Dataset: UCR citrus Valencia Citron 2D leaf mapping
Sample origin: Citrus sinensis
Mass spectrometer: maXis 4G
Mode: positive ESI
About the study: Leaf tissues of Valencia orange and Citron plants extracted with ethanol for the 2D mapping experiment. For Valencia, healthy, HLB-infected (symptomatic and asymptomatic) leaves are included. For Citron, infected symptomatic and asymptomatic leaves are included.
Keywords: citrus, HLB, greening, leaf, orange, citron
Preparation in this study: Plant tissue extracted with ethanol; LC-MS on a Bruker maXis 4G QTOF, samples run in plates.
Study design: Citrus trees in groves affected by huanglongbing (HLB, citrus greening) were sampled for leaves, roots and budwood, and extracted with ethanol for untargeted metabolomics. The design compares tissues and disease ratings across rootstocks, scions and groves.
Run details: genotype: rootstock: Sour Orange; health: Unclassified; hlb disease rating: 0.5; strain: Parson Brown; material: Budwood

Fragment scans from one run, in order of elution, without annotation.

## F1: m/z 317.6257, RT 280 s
131.084 26
206.224 22
207.105 32
208.101 26
213.087 29
222.093 29
229.099 42
230.101 34
238.106 22
243.100 29
252.102 33
253.099 27
265.065 33
274.096 34
275.105 30
283.098 100
286.104 39
295.112 76

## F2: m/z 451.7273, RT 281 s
245.136 2
258.095 2
273.122 2
295.145 2
296.131 3
326.102 2
334.204 2
345.663 4
349.060 3
352.660 2
370.157 2
385.067 2
388.899 3
389.195 4
409.826 3
437.657 2
437.731 6
451.726 100

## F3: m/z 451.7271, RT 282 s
84.964 1
93.913 1
197.075 1
225.259 1
245.888 2
247.044 1
314.661 1
345.661 3
352.872 1
358.657 1
369.071 1
370.884 1
388.902 1
400.428 1
402.202 2
402.709 2
437.726 4
451.727 100

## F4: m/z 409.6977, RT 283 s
130.065 14
170.060 2
217.089 1
228.066 1
301.146 1
305.159 1
331.666 2
338.163 1
339.162 1
345.171 3
345.672 2
360.181 4
360.684 1
367.187 1
374.176 1
374.680 1
395.703 3
409.698 100

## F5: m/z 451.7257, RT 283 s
180.062 2
252.116 2
266.139 2
267.138 2
305.145 2
309.662 2
312.962 2
326.665 2
345.664 3
352.684 2
353.174 2
381.188 2
402.703 6
403.204 4
407.206 2
437.727 8
438.238 2
451.727 100

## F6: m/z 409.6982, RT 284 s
130.066 11
131.068 2
170.064 3
212.085 1
228.064 1
331.673 2
332.181 1
338.661 2
339.158 1
345.174 1
360.183 2
374.181 3
387.189 1
388.896 1
395.693 2
396.196 1
400.690 1
409.698 100

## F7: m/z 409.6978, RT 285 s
130.065 4
170.061 3
246.106 1
267.104 1
314.143 2
339.653 2
346.173 1
353.159 2
360.183 3
360.682 2
367.156 2
368.886 2
370.894 3
380.001 2
388.884 3
395.707 2
396.201 2
409.698 100

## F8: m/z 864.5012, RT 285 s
92.119 10
169.097 21
217.134 27
246.133 11
266.145 24
337.187 49
338.188 11
450.267 32
493.301 19
512.284 11
521.312 32
522.311 12
522.786 13
581.305 18
620.375 48
765.430 33
819.393 15
864.501 100

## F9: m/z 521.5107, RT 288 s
308.887 13
357.866 12
381.831 12
395.486 14
410.708 14
416.168 15
421.022 14
451.478 12
452.462 12
461.399 13
496.022 13
498.501 60
498.664 13
498.738 15
498.984 14
499.493 14
507.500 100
519.006 14

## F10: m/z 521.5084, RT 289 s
183.038 15
220.203 13
291.862 12
345.241 11
350.392 16
371.057 14
404.491 13
410.184 16
440.826 13
461.540 24
463.455 17
498.498 100
504.831 15
505.044 15
507.434 18
507.496 90
508.001 31
518.990 17

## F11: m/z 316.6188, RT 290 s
149.062 18
161.023 4
194.081 4
207.143 4
229.098 4
243.052 4
259.092 3
269.091 4
273.084 3
274.099 3
282.095 100
285.092 6
286.119 4
290.767 4
291.103 13
294.104 19
295.119 4
315.081 3

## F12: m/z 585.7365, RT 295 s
109.867 7
130.067 13
160.097 7
210.004 10
229.087 13
294.075 13
391.137 7
399.038 11
443.172 7
470.799 7
471.702 8
529.706 9
534.716 7
542.918 8
545.180 12
550.252 8
561.976 8
585.735 100

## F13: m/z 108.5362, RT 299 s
86.006 23
87.003 42
96.010 100
96.108 12
98.019 20
99.013 25

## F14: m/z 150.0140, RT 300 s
87.040 17
104.010 9
105.028 15
127.013 12
128.019 35
133.081 9
146.025 15
150.016 100

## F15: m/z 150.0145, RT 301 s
90.901 5
105.032 10
111.019 12
116.002 6
122.015 15
127.010 6
127.042 16
128.121 4
131.986 9
132.001 6
136.006 8
137.057 10
146.021 5
150.016 100

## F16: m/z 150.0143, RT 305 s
99.031 9
104.009 12
111.051 13
129.061 12
132.007 39
138.069 14
143.994 15
145.999 14
146.029 21
147.028 11
150.013 100

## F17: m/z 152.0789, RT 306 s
120.059 49
121.032 31
124.027 36
128.017 41
129.064 100
133.061 35
138.071 84
139.071 36
139.979 22
148.030 21
150.068 67
152.077 45

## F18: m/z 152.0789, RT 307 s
104.993 17
108.032 19
114.042 44
117.048 21
128.007 29
128.022 23
129.067 89
132.042 23
133.060 23
134.017 22
134.943 14
138.066 60
141.064 17
147.000 18
147.035 15
149.014 26
150.076 28
152.077 100

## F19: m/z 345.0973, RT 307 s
181.017 23
197.056 24
230.033 26
255.016 34
256.076 24
259.904 24
269.049 41
272.031 68
284.064 39
297.026 26
301.068 54
309.903 26
312.066 33
315.052 33
315.353 31
329.063 78
330.074 100
332.950 26

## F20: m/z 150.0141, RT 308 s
104.009 5
129.061 8
132.007 4
133.025 5
135.999 10
137.045 8
138.026 5
138.068 9
146.023 5
150.013 100

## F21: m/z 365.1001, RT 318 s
107.086 28
149.104 24
187.140 38
209.953 29
213.901 26
231.934 25
248.930 26
253.883 34
255.093 36
263.163 35
271.927 26
286.098 34
329.882 31
332.386 26
335.054 100
337.885 32
350.075 61
363.105 25

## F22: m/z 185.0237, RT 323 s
133.929 14
141.078 13
142.985 13
143.997 16
152.031 40
153.021 11
155.062 10
159.032 16
161.040 55
163.007 10
166.055 17
170.041 77
174.965 10
179.044 100
181.016 22
181.040 12
181.947 13
183.057 16

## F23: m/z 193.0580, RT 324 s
107.062 12
128.936 13
128.952 24
135.045 25
143.028 18
152.036 49
169.961 24
170.043 83
170.190 25
170.976 17
171.008 29
179.022 34
179.045 95
189.048 18
193.058 100

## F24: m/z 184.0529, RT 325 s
97.968 24
113.963 44
131.964 24
140.996 25
141.929 26
141.961 23
142.987 25
152.017 27
159.031 32
159.964 90
161.034 96
162.004 34
165.097 30
167.122 24
170.041 91
174.974 27
179.047 100
184.054 36

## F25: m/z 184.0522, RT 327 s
97.999 8
122.921 9
129.065 10
133.042 8
133.979 7
141.956 12
147.040 7
152.029 9
155.086 10
159.969 31
160.973 9
161.038 42
163.030 7
169.998 7
170.041 100
173.060 7
179.046 25
184.056 12

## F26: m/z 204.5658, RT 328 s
113.966 21
151.147 18
160.018 34
161.013 24
170.046 68
172.027 34
172.170 27
176.042 24
180.037 24
183.776 31
184.053 37
191.037 24
191.055 56
191.999 24
192.038 100
192.933 18
193.053 50
202.064 36

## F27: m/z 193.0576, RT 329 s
121.102 9
151.956 7
152.010 11
152.031 46
152.946 7
160.014 8
160.969 11
161.037 52
168.865 12
168.976 9
170.042 100
170.113 9
179.045 42
181.056 7
182.050 22
185.055 7
189.046 8
193.059 53

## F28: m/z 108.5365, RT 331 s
86.630 4
87.004 9
98.512 100
105.015 11
105.522 9

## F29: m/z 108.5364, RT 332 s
77.021 7
95.008 5
96.010 20
97.512 4
98.512 100

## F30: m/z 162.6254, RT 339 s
111.097 60
119.084 30
121.089 43
126.008 68
126.081 100
135.092 26
143.003 51
144.098 60
148.103 57
149.105 70
159.094 68
161.036 74
